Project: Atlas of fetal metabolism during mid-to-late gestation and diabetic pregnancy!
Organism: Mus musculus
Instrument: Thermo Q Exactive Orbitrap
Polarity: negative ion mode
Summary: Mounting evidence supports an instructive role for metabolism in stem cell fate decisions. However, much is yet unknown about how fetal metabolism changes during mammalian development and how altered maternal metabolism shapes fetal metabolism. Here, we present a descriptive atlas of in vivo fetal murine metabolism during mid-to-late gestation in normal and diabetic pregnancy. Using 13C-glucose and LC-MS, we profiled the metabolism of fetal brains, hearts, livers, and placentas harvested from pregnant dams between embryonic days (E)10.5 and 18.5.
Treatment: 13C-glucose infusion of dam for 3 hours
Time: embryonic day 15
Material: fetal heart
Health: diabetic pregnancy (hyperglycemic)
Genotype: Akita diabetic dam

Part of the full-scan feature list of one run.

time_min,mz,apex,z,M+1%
25.42,309.1711,1.0e4,-,-
25.42,141.0545,9.6e3,-,-
25.48,178.0537,9.2e3,-,-
25.54,167.0526,2.3e4,-,-
25.54,469.0118,1.0e4,-,-
25.60,166.0772,2.6e4,-,-
25.60,126.0912,1.0e4,-,-
25.60,387.9974,1.0e4,-,-
25.60,163.0755,9.0e3,-,-
25.72,182.8990,2.7e4,-,-
25.72,166.0465,2.4e4,-,-
25.72,184.9258,1.1e4,-,-
25.72,221.1175,1.0e4,-,-
25.83,94.9917,3.5e4,-,-
25.83,126.0548,1.0e4,-,-
25.89,182.9374,8.8e4,-,-
25.89,225.1239,8.8e3,-,-
26.01,182.8970,4.8e4,-,-
26.01,167.0526,2.3e4,-,-
26.01,241.1806,9.4e3,-,-
26.01,166.0690,9.3e3,-,-
26.07,147.0289,9.8e3,-,-
26.12,182.9552,9.0e4,-,-
26.12,184.9516,3.1e4,-,-
26.12,166.0460,2.4e4,-,-
26.18,569.9677,9.5e3,-,-
26.24,376.0714,1.0e4,-,-
26.30,79.9557,3.4e4,-,-
26.30,169.1222,1.3e4,-,-
26.42,99.0075,9.0e3,-,-
26.47,183.0300,4.4e4,-,-
26.47,169.0858,1.2e4,-,-
26.59,167.0527,2.3e4,-,-
26.65,184.9688,2.0e4,-,-
26.77,183.0280,4.6e4,-,-
26.77,166.1104,1.2e4,-,-
26.82,167.0526,2.2e4,-,-
26.89,182.9465,3.2e4,-,-
26.89,166.0389,1.2e4,-,-
26.89,166.0687,1.0e4,-,-
26.89,184.9430,1.0e4,-,-
27.00,309.1714,8.9e3,-,-
27.17,167.0526,2.2e4,-,-
27.17,166.0650,2.1e4,-,-
27.29,183.0285,4.3e4,-,-
27.35,79.9557,3.7e4,-,-
27.35,184.9320,2.8e4,-,-
27.35,169.0857,1.2e4,-,-
27.35,419.1854,8.8e3,-,-
27.47,167.0526,2.2e4,-,-
27.47,166.0648,1.7e4,-,-
27.52,184.9519,2.9e4,-,-
27.64,79.9556,3.6e4,-,-
